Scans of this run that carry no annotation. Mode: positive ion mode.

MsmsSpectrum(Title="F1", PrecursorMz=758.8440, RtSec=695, data={87.0426: 43, 117.0858: 70, 133.0815: 66, 157.1153: 41, 175.1307: 66, 226.9448: 98, 380.2311: 46, 419.2535: 49, 439.2650: 43, 447.2826: 68, 475.2932: 46, 482.3022: 40, 490.3004: 59, 497.3061: 39, 504.3097: 41, 505.3192: 44, 621.3965: 49, 709.4524: 48, 712.1320: 43, 755.4944: 70, 755.8250: 100, 756.1505: 77})

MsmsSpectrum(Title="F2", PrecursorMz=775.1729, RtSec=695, data={89.0580: 3, 99.0767: 7, 117.0867: 5, 133.0826: 3, 157.1188: 5, 175.1272: 4, 186.1223: 3, 389.2419: 3, 396.2372: 3, 402.2506: 4, 432.2654: 3, 438.2744: 6, 447.2800: 3, 454.2726: 4, 467.2959: 3, 483.2932: 5, 496.3150: 3, 563.3588: 3, 621.4009: 3, 679.4387: 4, 726.4677: 3, 775.1711: 100})

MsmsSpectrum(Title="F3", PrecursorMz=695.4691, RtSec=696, data={117.0869: 100, 157.1168: 61, 233.1665: 52, 380.2332: 59, 389.2365: 62, 395.2397: 61, 409.2555: 97, 419.2502: 89, 424.2597: 89, 433.2627: 63, 438.2753: 51, 447.2814: 93, 467.2962: 48, 477.2903: 63, 482.3013: 71, 505.3218: 55, 511.3295: 52, 563.3622: 63, 621.3969: 72, 651.4081: 70, 679.4399: 61, 692.4474: 51})

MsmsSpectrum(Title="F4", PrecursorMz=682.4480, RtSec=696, data={117.0877: 6, 175.1261: 3, 371.2315: 3, 373.2280: 3, 375.2259: 3, 380.2358: 4, 389.2378: 4, 402.2480: 3, 433.2611: 4, 438.2709: 4, 438.7780: 4, 447.2821: 7, 460.2922: 5, 489.3081: 3, 491.3016: 5, 549.3487: 3, 563.3603: 3, 621.4007: 4, 665.4219: 3, 679.4404: 4, 680.4431: 3, 682.4477: 100})

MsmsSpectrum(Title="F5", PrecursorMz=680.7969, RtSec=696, data={117.0873: 83, 175.1272: 84, 313.1886: 58, 373.2271: 70, 389.2368: 94, 431.2621: 67, 433.2661: 63, 438.2784: 85, 447.2823: 49, 460.2822: 49, 467.2956: 87, 489.3062: 50, 496.3211: 50, 505.3216: 72, 607.3912: 60, 621.4034: 83, 622.4054: 62, 665.4233: 79, 677.4324: 73, 677.7766: 100, 678.6750: 85, 679.1841: 53})

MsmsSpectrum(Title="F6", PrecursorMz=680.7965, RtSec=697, data={117.0874: 100, 175.1281: 52, 375.2269: 39, 380.2374: 32, 389.2391: 48, 402.2460: 34, 409.2522: 34, 431.2656: 57, 433.2643: 46, 438.2757: 50, 447.2797: 53, 460.2901: 57, 467.2983: 35, 491.3069: 70, 505.3136: 38, 547.3525: 34, 549.3426: 54, 563.3610: 53, 607.3891: 50, 621.4018: 48, 665.4249: 40, 678.4286: 48})

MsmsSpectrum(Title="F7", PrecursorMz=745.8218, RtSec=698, data={117.0874: 6, 175.1272: 5, 380.2371: 5, 389.2437: 4, 409.2564: 3, 424.2636: 4, 438.2758: 8, 438.7781: 6, 439.2726: 3, 447.2759: 4, 467.2972: 6, 467.7987: 3, 468.2867: 4, 496.3145: 4, 505.3138: 4, 525.3355: 3, 621.3918: 4, 679.4417: 5, 696.7869: 5, 697.1171: 4, 697.4576: 4, 745.8210: 100})

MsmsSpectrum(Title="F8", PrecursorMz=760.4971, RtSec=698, data={117.0872: 5, 151.0814: 4, 157.1169: 3, 175.1267: 4, 313.1926: 3, 389.2442: 3, 403.2375: 3, 432.2562: 4, 438.2738: 4, 447.2806: 5, 490.3003: 3, 496.3134: 4, 505.3197: 3, 519.3181: 3, 519.8195: 3, 526.3344: 4, 577.3594: 4, 621.4002: 3, 665.4314: 3, 679.4402: 4, 737.4796: 3, 760.4955: 100})

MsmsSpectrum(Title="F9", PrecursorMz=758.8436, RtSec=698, data={99.0764: 54, 117.0871: 71, 175.1286: 100, 186.1198: 49, 233.1692: 58, 389.2390: 34, 403.2434: 37, 409.2518: 36, 432.2579: 38, 438.2735: 36, 447.2781: 49, 467.2991: 50, 490.2981: 34, 496.8203: 35, 549.3431: 34, 563.3603: 39, 621.4026: 45, 679.4484: 43, 725.4388: 37, 737.4797: 41, 755.4843: 52, 756.4806: 41})

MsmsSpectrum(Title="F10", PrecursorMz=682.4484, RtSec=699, data={117.0877: 4, 157.1201: 3, 175.1286: 3, 233.1677: 3, 375.2239: 3, 380.2395: 3, 389.2437: 3, 402.2501: 4, 431.2715: 4, 433.2679: 3, 438.2789: 3, 447.2814: 5, 460.2977: 4, 467.2993: 3, 489.3116: 4, 505.3209: 3, 549.3501: 3, 563.3652: 4, 621.4006: 4, 665.4240: 3, 679.4402: 5, 682.4485: 100})

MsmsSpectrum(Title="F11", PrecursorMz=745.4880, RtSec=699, data={99.0786: 7, 117.0881: 8, 157.1185: 4, 175.1272: 4, 380.2366: 5, 389.2438: 6, 409.2602: 7, 438.2804: 4, 439.2671: 3, 446.2743: 4, 447.2802: 6, 467.2981: 6, 496.3177: 4, 497.3132: 5, 505.3218: 4, 525.3414: 4, 563.3636: 4, 621.4006: 5, 679.4465: 5, 696.7956: 4, 737.4875: 5, 745.4891: 100})

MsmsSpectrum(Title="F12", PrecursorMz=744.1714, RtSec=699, data={99.0768: 56, 117.0878: 100, 157.1176: 58, 175.1286: 61, 233.1686: 49, 380.2390: 53, 409.2587: 48, 438.2804: 67, 447.2846: 64, 467.2955: 78, 468.2877: 46, 496.3164: 59, 505.3261: 63, 563.3601: 63, 621.4034: 61, 679.4412: 45, 737.4836: 75, 739.4786: 56, 740.4711: 44, 740.8136: 64, 741.1550: 61, 741.4876: 49})

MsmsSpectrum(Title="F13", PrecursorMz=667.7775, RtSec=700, data={117.0881: 4, 158.9607: 4, 162.9952: 3, 175.1287: 4, 226.9458: 10, 233.1689: 5, 380.2385: 5, 387.2245: 3, 389.2405: 5, 409.2559: 7, 438.2807: 4, 447.2823: 7, 467.2995: 7, 496.3196: 6, 505.3189: 7, 525.8432: 4, 563.3584: 5, 621.4004: 5, 648.0884: 6, 648.4225: 5, 648.7628: 4, 667.7740: 100})

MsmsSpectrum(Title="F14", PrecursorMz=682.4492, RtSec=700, data={99.0776: 2, 117.0876: 3, 380.2383: 3, 389.2421: 5, 402.2486: 4, 409.2552: 3, 431.2694: 5, 433.2662: 3, 447.2799: 4, 460.2891: 2, 467.3000: 3, 489.3103: 2, 491.3077: 2, 496.3174: 2, 505.3229: 4, 563.3586: 2, 607.3856: 2, 621.4071: 3, 665.4259: 3, 679.4437: 4, 680.4443: 2, 682.4506: 100})

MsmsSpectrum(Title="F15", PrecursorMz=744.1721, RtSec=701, data={99.0788: 62, 117.0874: 91, 157.1196: 56, 175.1292: 71, 186.1214: 49, 389.2455: 48, 391.2211: 55, 409.2552: 57, 438.2820: 65, 447.2813: 100, 467.2966: 59, 468.2926: 47, 496.3201: 49, 505.3213: 97, 526.3252: 53, 563.3636: 53, 621.4033: 53, 679.4444: 68, 737.4780: 64, 740.4636: 46, 740.8136: 69, 741.1491: 62})

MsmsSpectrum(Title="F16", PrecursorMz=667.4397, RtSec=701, data={117.0876: 4, 158.9610: 3, 175.1281: 3, 226.9476: 6, 233.1666: 3, 313.1906: 3, 380.2333: 4, 389.2395: 7, 409.2573: 6, 409.7602: 4, 438.2778: 7, 447.2809: 6, 448.2834: 3, 467.3023: 5, 505.3192: 6, 525.3344: 3, 525.8418: 4, 554.3582: 3, 563.3629: 6, 621.4016: 5, 648.4301: 3, 667.4384: 100})

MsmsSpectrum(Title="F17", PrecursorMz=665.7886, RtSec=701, data={115.0717: 32, 117.0883: 74, 158.9606: 60, 175.1279: 30, 186.1231: 36, 226.9465: 73, 342.2150: 31, 380.2343: 45, 389.2403: 66, 409.2594: 42, 438.2766: 74, 447.2827: 100, 448.2898: 43, 467.2975: 47, 505.3206: 60, 525.3358: 43, 563.3608: 69, 621.4026: 63, 622.4079: 33, 662.7694: 81, 663.1037: 97, 663.4394: 81})

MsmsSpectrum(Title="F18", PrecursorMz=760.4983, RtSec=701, data={99.0779: 3, 115.0706: 3, 117.0871: 5, 151.0832: 3, 175.1300: 6, 389.2393: 3, 409.2541: 4, 432.2688: 3, 438.2764: 4, 447.2807: 3, 461.2830: 3, 467.2997: 4, 496.3169: 3, 505.3177: 4, 519.3235: 3, 548.3442: 3, 563.3589: 3, 621.4014: 5, 667.4051: 3, 679.4408: 4, 737.4807: 3, 760.4966: 100})

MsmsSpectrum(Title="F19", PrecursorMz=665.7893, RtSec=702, data={117.0891: 53, 157.1186: 36, 158.9602: 54, 175.1295: 41, 186.1184: 37, 226.9467: 70, 380.2379: 42, 389.2408: 71, 409.2583: 32, 438.2840: 45, 438.7809: 40, 447.2826: 100, 467.2995: 50, 467.8042: 33, 496.3189: 37, 505.3257: 78, 563.3580: 61, 621.4022: 51, 662.7737: 41, 663.0995: 50, 663.4287: 49, 663.7752: 31})

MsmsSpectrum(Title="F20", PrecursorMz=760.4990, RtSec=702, data={87.0419: 5, 117.0866: 9, 151.0815: 4, 175.1290: 7, 215.1414: 4, 380.2341: 4, 389.2446: 5, 409.2549: 5, 432.2636: 4, 438.2755: 6, 447.2850: 6, 496.3134: 4, 505.3221: 5, 519.3203: 5, 525.3420: 4, 563.3622: 7, 577.3582: 4, 621.3987: 5, 679.4429: 4, 725.4479: 4, 737.4896: 7, 760.4979: 100})

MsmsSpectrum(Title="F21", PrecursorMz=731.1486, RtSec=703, data={133.0816: 3, 158.9599: 3, 226.9494: 5, 233.1684: 3, 389.2451: 4, 417.2585: 3, 424.2653: 4, 438.2832: 4, 446.2803: 4, 447.2774: 5, 463.2820: 3, 467.3013: 3, 475.2981: 4, 491.3055: 3, 496.3210: 3, 505.3179: 3, 621.4067: 4, 637.3950: 3, 682.1155: 6, 682.4506: 4, 727.4697: 3, 731.1469: 100})

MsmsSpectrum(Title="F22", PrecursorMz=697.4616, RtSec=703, data={81.0301: 4, 99.0771: 4, 158.9622: 5, 226.9447: 10, 395.2462: 5, 409.2643: 5, 419.2542: 4, 424.2635: 5, 438.2691: 5, 447.2793: 6, 453.2768: 4, 467.2966: 6, 482.3027: 6, 491.3071: 4, 496.3148: 4, 511.3247: 5, 535.3300: 7, 563.3592: 5, 621.3986: 6, 665.4299: 4, 679.4430: 5, 697.4598: 100})

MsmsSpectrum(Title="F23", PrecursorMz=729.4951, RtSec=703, data={117.0891: 56, 133.0854: 55, 157.1195: 44, 186.1186: 45, 233.1684: 35, 380.2377: 34, 389.2347: 41, 405.2334: 35, 417.2512: 40, 438.2829: 32, 446.2721: 34, 447.2803: 61, 475.2879: 34, 533.3315: 37, 563.3667: 69, 637.4006: 40, 682.1167: 52, 682.4521: 58, 726.1425: 76, 726.4758: 100, 727.1397: 40, 727.4590: 50})

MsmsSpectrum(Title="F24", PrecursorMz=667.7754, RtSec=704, data={117.0883: 6, 158.9600: 3, 175.1275: 3, 186.1216: 3, 313.1917: 4, 351.2162: 3, 380.2370: 5, 380.7372: 3, 389.2417: 6, 409.2602: 7, 409.7587: 3, 438.2816: 7, 438.7807: 3, 447.2829: 7, 467.2996: 6, 496.3200: 4, 505.3237: 7, 525.3397: 3, 563.3640: 6, 621.4059: 8, 622.4096: 3, 667.7758: 100})

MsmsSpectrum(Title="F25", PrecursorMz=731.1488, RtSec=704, data={99.0767: 3, 117.0893: 4, 157.1177: 3, 158.9625: 3, 175.1298: 3, 388.2354: 3, 389.2421: 4, 405.2389: 3, 409.2614: 3, 438.2801: 3, 447.2779: 3, 467.2954: 3, 475.2968: 3, 496.3182: 3, 504.3190: 3, 505.3222: 3, 533.3306: 3, 563.3620: 3, 591.3790: 4, 621.4048: 3, 682.1169: 3, 731.1484: 100})

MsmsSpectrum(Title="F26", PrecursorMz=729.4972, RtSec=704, data={115.0725: 51, 117.0885: 100, 233.1718: 66, 389.2436: 51, 405.2378: 49, 409.2589: 51, 417.2586: 68, 446.2756: 74, 447.2847: 72, 467.2998: 63, 475.3002: 63, 505.3242: 51, 533.3386: 52, 563.3726: 54, 564.3643: 49, 621.3990: 50, 679.4478: 70, 682.4504: 57, 695.4437: 52, 726.1422: 54, 726.4754: 92, 726.8071: 62})

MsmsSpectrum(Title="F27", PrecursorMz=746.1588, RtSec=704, data={99.0784: 5, 117.0889: 8, 133.0839: 4, 175.1304: 6, 380.2416: 6, 389.2379: 4, 409.2607: 5, 410.2472: 6, 438.2796: 6, 439.2688: 5, 447.2823: 8, 467.2953: 7, 468.2938: 6, 496.3196: 4, 505.3224: 5, 526.3271: 6, 555.3442: 4, 621.4026: 6, 679.4404: 5, 737.4887: 5, 739.4681: 4, 746.1588: 100})

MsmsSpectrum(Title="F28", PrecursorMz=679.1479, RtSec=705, data={117.0875: 80, 175.1282: 72, 373.2320: 50, 375.2288: 53, 380.2409: 58, 389.2448: 63, 402.2497: 60, 409.2570: 100, 431.2681: 63, 433.2663: 52, 438.2777: 61, 447.2840: 97, 460.2889: 70, 467.2983: 81, 489.3105: 76, 491.3058: 65, 505.3217: 95, 563.3613: 76, 607.3903: 88, 621.4021: 80, 665.4243: 61, 677.4002: 60})

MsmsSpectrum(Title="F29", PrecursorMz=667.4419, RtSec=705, data={117.0880: 4, 175.1276: 3, 186.1197: 3, 226.9463: 2, 313.1915: 3, 380.2377: 4, 389.2404: 6, 409.2583: 5, 409.7596: 3, 438.2774: 6, 438.7804: 3, 447.2834: 7, 467.2994: 6, 467.8006: 3, 496.3207: 5, 505.3236: 7, 525.3387: 3, 554.3605: 3, 563.3639: 5, 621.4030: 8, 622.4070: 2, 667.4417: 100})

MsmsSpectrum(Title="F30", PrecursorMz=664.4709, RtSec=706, data={117.0884: 62, 157.1005: 32, 158.9605: 36, 175.1293: 55, 186.1201: 39, 226.9461: 47, 313.1933: 37, 351.2205: 31, 380.2381: 70, 389.2433: 89, 409.2612: 80, 409.7586: 52, 438.2816: 68, 447.2840: 100, 467.3018: 78, 496.3231: 62, 505.3240: 87, 525.3394: 36, 554.3621: 32, 563.3638: 68, 621.4051: 92, 622.4094: 36})

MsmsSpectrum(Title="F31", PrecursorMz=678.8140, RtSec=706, data={117.0889: 74, 157.1013: 49, 175.1301: 61, 373.2321: 50, 375.2288: 60, 380.2353: 60, 389.2436: 100, 402.2511: 79, 402.7522: 57, 409.2610: 65, 431.2663: 73, 431.7782: 49, 433.2697: 83, 438.2801: 61, 447.2822: 86, 460.2960: 87, 489.3102: 50, 505.3240: 70, 563.3702: 83, 607.3859: 66, 621.4075: 48, 665.4270: 69})

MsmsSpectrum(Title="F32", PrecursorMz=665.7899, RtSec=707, data={117.0886: 71, 157.1012: 31, 175.1297: 38, 186.1196: 41, 226.9483: 43, 233.1722: 30, 371.2307: 33, 380.2373: 41, 389.2409: 84, 409.2610: 71, 438.2783: 92, 438.7810: 30, 447.2836: 100, 467.3028: 68, 467.7996: 36, 496.3179: 51, 505.3240: 84, 525.3412: 48, 563.3632: 80, 564.3676: 32, 621.4067: 82, 622.4130: 33})

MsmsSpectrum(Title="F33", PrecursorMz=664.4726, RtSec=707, data={117.0882: 60, 157.1172: 27, 175.1286: 35, 226.9461: 40, 313.1931: 31, 342.2143: 27, 351.2211: 33, 380.2391: 82, 389.2423: 74, 409.2590: 71, 409.7614: 28, 438.2789: 71, 447.2817: 100, 448.2848: 31, 467.2993: 72, 467.8012: 49, 496.3235: 69, 505.3230: 89, 525.3412: 35, 563.3642: 67, 621.4072: 69, 622.4084: 28})

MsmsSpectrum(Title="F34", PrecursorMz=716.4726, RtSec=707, data={117.0875: 5, 361.2138: 3, 380.2381: 3, 409.2577: 6, 424.2696: 4, 438.2818: 4, 447.2792: 6, 453.2807: 4, 467.3075: 3, 477.2952: 6, 482.3092: 4, 525.3403: 3, 535.3345: 5, 563.3628: 3, 621.4087: 4, 651.4070: 3, 667.4390: 4, 667.7769: 5, 668.1101: 5, 679.4476: 4, 709.4513: 5, 716.4757: 100})

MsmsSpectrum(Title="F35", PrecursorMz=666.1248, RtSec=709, data={117.0875: 51, 175.1300: 50, 186.1202: 31, 215.1411: 28, 226.9469: 45, 313.1933: 33, 331.2015: 32, 351.2171: 40, 380.2387: 53, 389.2429: 79, 409.2595: 67, 409.7599: 31, 438.2802: 78, 438.7812: 45, 447.2836: 100, 467.2998: 71, 496.3178: 62, 505.3231: 67, 525.3411: 35, 563.3660: 86, 621.4047: 83, 622.4077: 31})

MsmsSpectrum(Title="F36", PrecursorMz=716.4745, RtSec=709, data={117.0890: 5, 380.2414: 3, 389.2395: 3, 395.2463: 3, 419.2522: 3, 424.2646: 4, 438.2791: 5, 438.7866: 3, 447.2892: 4, 453.2819: 3, 467.3010: 5, 482.3021: 6, 482.8061: 3, 511.3237: 4, 563.3644: 3, 593.3737: 4, 651.4092: 3, 667.4401: 4, 667.7775: 4, 668.1160: 3, 709.4495: 3, 716.4753: 100})

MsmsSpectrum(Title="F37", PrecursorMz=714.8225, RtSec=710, data={115.0741: 45, 117.0890: 88, 175.1317: 51, 389.2426: 65, 395.2478: 50, 409.2588: 59, 419.2528: 71, 438.2790: 80, 447.2830: 52, 453.2856: 59, 477.2943: 48, 482.3004: 100, 482.8100: 53, 505.3271: 45, 511.3190: 50, 621.4064: 53, 651.4131: 52, 667.4435: 79, 668.1123: 57, 679.4453: 68, 711.4633: 54, 711.7999: 74})

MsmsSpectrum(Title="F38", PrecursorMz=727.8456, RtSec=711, data={117.0882: 95, 158.9598: 55, 175.1309: 59, 226.9456: 66, 380.2427: 79, 389.2437: 81, 405.2388: 67, 409.2586: 52, 417.2577: 80, 446.2762: 46, 447.2826: 64, 467.3032: 52, 475.2966: 54, 504.3164: 74, 505.3225: 53, 533.3390: 62, 563.3646: 65, 621.4125: 51, 679.4446: 53, 685.4152: 100, 695.4388: 68, 725.4653: 50})

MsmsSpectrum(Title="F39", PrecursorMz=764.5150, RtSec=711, data={175.1326: 8, 226.9469: 17, 233.1711: 7, 380.2412: 8, 389.2414: 8, 409.2578: 7, 438.2786: 12, 447.2879: 10, 496.3184: 14, 505.3329: 9, 525.3405: 11, 679.4442: 8, 716.1400: 10, 716.4795: 9, 737.4878: 9, 745.4944: 9, 745.8355: 9, 746.1605: 11, 760.8354: 21, 761.1713: 11, 761.5091: 9, 764.5114: 100})

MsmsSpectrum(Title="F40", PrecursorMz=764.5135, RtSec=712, data={117.0891: 11, 175.1275: 8, 226.9466: 11, 409.2591: 13, 438.2800: 9, 447.2882: 7, 467.3003: 11, 467.8055: 9, 496.3212: 15, 496.8300: 7, 505.3260: 9, 525.3395: 14, 554.3671: 9, 583.3837: 7, 679.4446: 9, 716.1464: 10, 716.8112: 8, 737.4796: 8, 760.8364: 19, 761.1692: 14, 761.5021: 7, 764.5142: 100})

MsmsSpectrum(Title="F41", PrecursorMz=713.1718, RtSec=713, data={117.0879: 78, 157.1193: 57, 175.1320: 65, 380.2436: 71, 389.2451: 88, 395.2425: 97, 409.2631: 69, 424.2656: 77, 438.2828: 100, 447.2810: 73, 453.2893: 60, 467.3017: 55, 477.2957: 52, 482.3078: 86, 496.3223: 57, 505.3263: 84, 511.3255: 69, 563.3622: 81, 621.4014: 84, 651.4139: 65, 679.4484: 66, 709.4567: 55})

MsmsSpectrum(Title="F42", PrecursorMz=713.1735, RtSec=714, data={117.0887: 92, 175.1286: 86, 361.2118: 69, 366.2268: 61, 380.2386: 71, 409.2606: 68, 419.2516: 100, 424.7710: 61, 438.2827: 62, 453.2848: 71, 453.7863: 90, 467.3048: 80, 482.3059: 91, 496.3230: 67, 505.3242: 82, 535.3364: 63, 540.3498: 81, 563.3693: 70, 621.4052: 83, 668.1143: 67, 679.4471: 71, 709.4637: 61})

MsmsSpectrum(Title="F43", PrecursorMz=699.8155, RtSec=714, data={90.9758: 28, 99.0773: 20, 158.9623: 85, 162.9975: 19, 226.9459: 100, 351.2207: 23, 433.2715: 24, 438.2830: 25, 460.8000: 21, 489.3149: 26, 496.3210: 19, 505.3199: 21, 607.3884: 29, 621.4036: 40, 622.4058: 20, 665.4340: 30, 679.4550: 22, 696.2136: 19, 696.7945: 80, 697.1326: 63, 697.4577: 60, 697.8054: 36})

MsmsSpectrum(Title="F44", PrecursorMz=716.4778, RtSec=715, data={117.0891: 4, 175.1301: 3, 361.2155: 3, 366.2248: 2, 380.2400: 3, 389.2484: 2, 395.2426: 3, 419.2508: 3, 424.2679: 3, 438.2809: 3, 447.2873: 3, 453.2892: 5, 467.3040: 4, 482.3101: 3, 505.3251: 3, 511.3299: 4, 563.3672: 3, 651.4240: 3, 667.7830: 3, 679.4449: 4, 709.4596: 3, 716.4792: 100})

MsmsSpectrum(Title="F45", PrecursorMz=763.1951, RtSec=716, data={117.0890: 50, 175.1290: 51, 186.1219: 56, 226.9477: 68, 409.2654: 76, 438.2786: 50, 447.2848: 51, 467.8061: 58, 496.3231: 60, 496.8226: 55, 505.3281: 58, 525.8400: 47, 554.3665: 46, 583.8909: 46, 621.4073: 42, 679.4504: 44, 716.1420: 44, 716.4781: 47, 737.4916: 51, 760.1695: 82, 760.5056: 100, 760.8450: 84})

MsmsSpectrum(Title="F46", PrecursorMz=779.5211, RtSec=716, data={99.0788: 6, 117.0887: 6, 157.1197: 5, 175.1303: 6, 226.9484: 4, 233.1723: 4, 351.2244: 4, 417.2710: 4, 431.2708: 3, 438.2853: 4, 439.2777: 3, 447.2818: 4, 449.2623: 3, 461.2859: 3, 467.2996: 5, 489.3198: 4, 497.3208: 4, 505.3300: 4, 621.4081: 4, 730.8146: 3, 739.4712: 4, 779.5175: 100})

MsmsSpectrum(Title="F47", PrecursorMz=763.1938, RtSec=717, data={87.0428: 51, 117.0903: 60, 175.1303: 72, 226.9474: 53, 313.1944: 61, 389.2454: 64, 409.2594: 79, 438.2845: 98, 438.7855: 49, 447.2865: 100, 467.3024: 100, 496.3212: 86, 496.8290: 69, 505.3260: 64, 525.3441: 61, 554.3639: 71, 563.3704: 54, 621.4130: 62, 679.4511: 70, 737.4905: 79, 760.1694: 74, 760.4984: 99})

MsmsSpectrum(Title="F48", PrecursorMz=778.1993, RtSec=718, data={99.0777: 64, 117.0874: 100, 157.1192: 74, 175.1306: 98, 226.9480: 50, 233.1706: 66, 409.7666: 54, 431.2762: 50, 432.2647: 67, 433.2733: 57, 438.2768: 53, 447.2827: 70, 460.2980: 49, 489.3174: 48, 491.3136: 50, 493.2914: 48, 496.3203: 59, 505.3321: 67, 519.3248: 57, 549.3485: 53, 665.4398: 64, 723.4845: 48})

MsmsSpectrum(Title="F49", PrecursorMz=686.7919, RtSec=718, data={186.1226: 5, 226.9478: 9, 389.2432: 7, 409.2625: 12, 438.2821: 7, 447.2827: 10, 467.3035: 5, 496.3282: 9, 505.3233: 5, 563.3683: 5, 583.3757: 6, 621.4058: 8, 667.4475: 11, 667.7828: 17, 668.1198: 13, 668.4491: 5, 671.1815: 5, 679.4534: 8, 683.1316: 8, 684.9529: 8, 685.2045: 13, 686.7939: 100})

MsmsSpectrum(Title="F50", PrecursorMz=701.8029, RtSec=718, data={99.0790: 5, 117.0882: 4, 157.1183: 3, 158.9616: 4, 175.1295: 3, 226.9471: 11, 375.2328: 4, 380.2421: 3, 389.2447: 3, 409.2628: 4, 431.2734: 4, 433.2690: 4, 438.2801: 4, 447.2863: 5, 460.3024: 4, 467.8109: 3, 489.3176: 5, 489.8208: 3, 496.3212: 3, 505.3251: 4, 621.4100: 4, 701.8041: 100})

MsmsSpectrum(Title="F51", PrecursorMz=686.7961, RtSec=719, data={87.0434: 4, 117.0896: 5, 186.1225: 4, 226.9482: 6, 389.2445: 7, 438.2818: 9, 447.2846: 8, 467.3029: 4, 467.8067: 4, 496.3310: 4, 505.3270: 6, 525.3447: 5, 554.3668: 4, 621.4041: 5, 667.4489: 10, 667.7783: 12, 668.1266: 5, 679.4501: 8, 683.1154: 4, 684.9697: 5, 685.2036: 6, 686.7949: 100})

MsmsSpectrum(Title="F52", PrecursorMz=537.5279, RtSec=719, data={162.9958: 6, 281.2916: 19, 282.2765: 100, 283.2758: 19, 299.3032: 20, 300.3037: 4, 537.5307: 6})

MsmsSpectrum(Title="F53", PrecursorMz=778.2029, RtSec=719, data={115.0719: 81, 117.0899: 100, 157.1218: 99, 175.1294: 55, 206.1400: 56, 226.9468: 90, 233.1722: 55, 351.2220: 50, 438.2867: 89, 447.2865: 94, 461.2743: 54, 467.3032: 59, 505.3270: 70, 525.3384: 62, 549.3508: 55, 607.4041: 61, 609.3781: 57, 667.4167: 76, 731.1467: 52, 737.4920: 52, 774.5076: 51, 775.5161: 50})

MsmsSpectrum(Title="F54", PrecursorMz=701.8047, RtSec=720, data={117.0897: 5, 158.9629: 4, 226.9485: 6, 375.2336: 2, 380.2415: 2, 402.2548: 3, 431.2754: 4, 431.7768: 3, 433.2679: 3, 438.2863: 4, 447.2821: 4, 460.2974: 4, 467.3065: 5, 489.3153: 4, 491.3185: 3, 505.3299: 3, 549.3596: 3, 563.3698: 3, 607.3936: 3, 621.4075: 3, 679.4508: 4, 701.8049: 100})

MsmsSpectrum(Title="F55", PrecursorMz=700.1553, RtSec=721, data={117.0900: 61, 158.9622: 78, 175.1321: 43, 226.9485: 100, 233.1741: 45, 389.2444: 47, 402.2534: 59, 402.7585: 39, 409.2673: 42, 431.2781: 41, 433.2747: 41, 438.2817: 44, 447.2905: 50, 460.2980: 56, 467.3071: 54, 491.3141: 61, 496.3285: 42, 505.3254: 46, 621.4122: 44, 665.4396: 51, 679.4522: 53, 696.9508: 61})

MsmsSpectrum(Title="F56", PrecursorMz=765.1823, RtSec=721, data={99.0773: 5, 117.0898: 6, 157.1217: 4, 175.1319: 4, 226.9491: 9, 313.2012: 5, 380.2420: 4, 389.2476: 6, 409.2620: 6, 438.2867: 5, 447.2906: 6, 467.3024: 9, 467.8046: 4, 496.3248: 8, 496.8298: 4, 505.3222: 6, 525.3423: 5, 554.3638: 4, 679.4544: 4, 716.1449: 4, 737.4957: 7, 765.1808: 100})

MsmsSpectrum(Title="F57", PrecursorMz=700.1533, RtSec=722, data={115.0741: 48, 117.0891: 88, 157.1189: 57, 158.9628: 81, 175.1314: 67, 226.9491: 100, 373.2314: 50, 375.2299: 61, 389.2458: 89, 402.2586: 47, 409.2631: 57, 431.2783: 70, 433.2735: 52, 438.2823: 53, 447.2843: 80, 460.2996: 53, 489.3155: 61, 491.3126: 60, 496.3222: 74, 563.3716: 81, 621.4141: 67, 679.4499: 71})

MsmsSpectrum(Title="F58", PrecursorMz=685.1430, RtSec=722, data={117.0889: 55, 175.1318: 47, 186.1227: 71, 215.1441: 34, 226.9521: 32, 380.2426: 56, 389.2509: 56, 409.2642: 53, 409.7618: 47, 438.2829: 80, 447.2856: 77, 467.3059: 61, 467.8127: 32, 496.3259: 46, 505.3300: 77, 525.3478: 39, 563.3704: 59, 621.4117: 71, 679.4483: 90, 682.1273: 100, 682.4529: 71, 682.7875: 38})

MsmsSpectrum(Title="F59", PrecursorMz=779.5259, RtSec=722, data={99.0782: 5, 117.0901: 9, 157.1218: 6, 175.1305: 7, 177.1131: 5, 226.9508: 11, 389.2451: 5, 438.2815: 5, 438.7824: 6, 447.2818: 5, 461.2882: 9, 467.3064: 6, 489.3218: 6, 496.3242: 5, 505.3339: 6, 563.3734: 6, 577.3682: 6, 606.3856: 5, 679.4468: 5, 701.7960: 5, 737.4896: 6, 779.5220: 100})

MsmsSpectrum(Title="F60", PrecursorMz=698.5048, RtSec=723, data={117.0894: 57, 158.9635: 63, 175.1317: 48, 226.9493: 100, 373.2354: 61, 375.2278: 42, 389.2464: 42, 402.2568: 42, 431.2786: 70, 438.2838: 46, 447.2852: 58, 460.2948: 88, 460.7931: 40, 467.3050: 38, 489.3151: 39, 491.3129: 42, 496.3228: 44, 505.3289: 41, 518.3397: 49, 679.4549: 52, 696.4529: 68, 696.7095: 75})

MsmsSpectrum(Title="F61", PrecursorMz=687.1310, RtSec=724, data={117.0905: 5, 157.1195: 3, 175.1311: 4, 186.1227: 3, 233.1712: 3, 351.7265: 3, 380.2436: 3, 389.2448: 5, 409.2656: 6, 438.2855: 7, 447.2895: 6, 467.3051: 5, 496.3225: 6, 496.8247: 3, 505.3302: 6, 525.3462: 3, 563.3707: 5, 621.4084: 5, 667.7849: 3, 679.4554: 6, 685.4575: 3, 687.1312: 100})

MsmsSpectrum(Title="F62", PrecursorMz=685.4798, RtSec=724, data={117.0895: 58, 175.1313: 48, 186.1233: 39, 313.1982: 44, 380.2393: 61, 389.2462: 69, 409.2634: 67, 409.7707: 68, 438.2841: 68, 438.7843: 38, 447.2873: 81, 448.2913: 41, 467.3027: 50, 467.8094: 50, 496.3270: 52, 505.3310: 67, 525.3481: 44, 563.3679: 59, 621.4114: 82, 679.4575: 100, 680.4589: 38, 682.4556: 57})

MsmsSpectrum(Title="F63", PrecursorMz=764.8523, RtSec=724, data={99.0804: 4, 117.0895: 4, 175.1312: 7, 186.1246: 4, 226.9496: 8, 380.2430: 6, 389.2513: 5, 409.2617: 7, 410.2524: 4, 438.2860: 9, 447.2863: 6, 467.3071: 9, 467.8055: 4, 496.3238: 7, 525.3482: 8, 526.3408: 4, 554.3661: 6, 555.3619: 4, 563.3715: 6, 679.4517: 6, 737.4958: 8, 764.8487: 100})

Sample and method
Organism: Rattus norvegicus
Instrument: impact
Preparation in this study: Cecal contents weighed and extracted with added solvent in deep-well plate; C18 reversed-phase UHPLC, Bruker maXis Impact, positive mode LC-MS/MS.
Run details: method: C18 reversed-phase UHPLC, positive mode, Bruker maXis Impact; material: cecal content
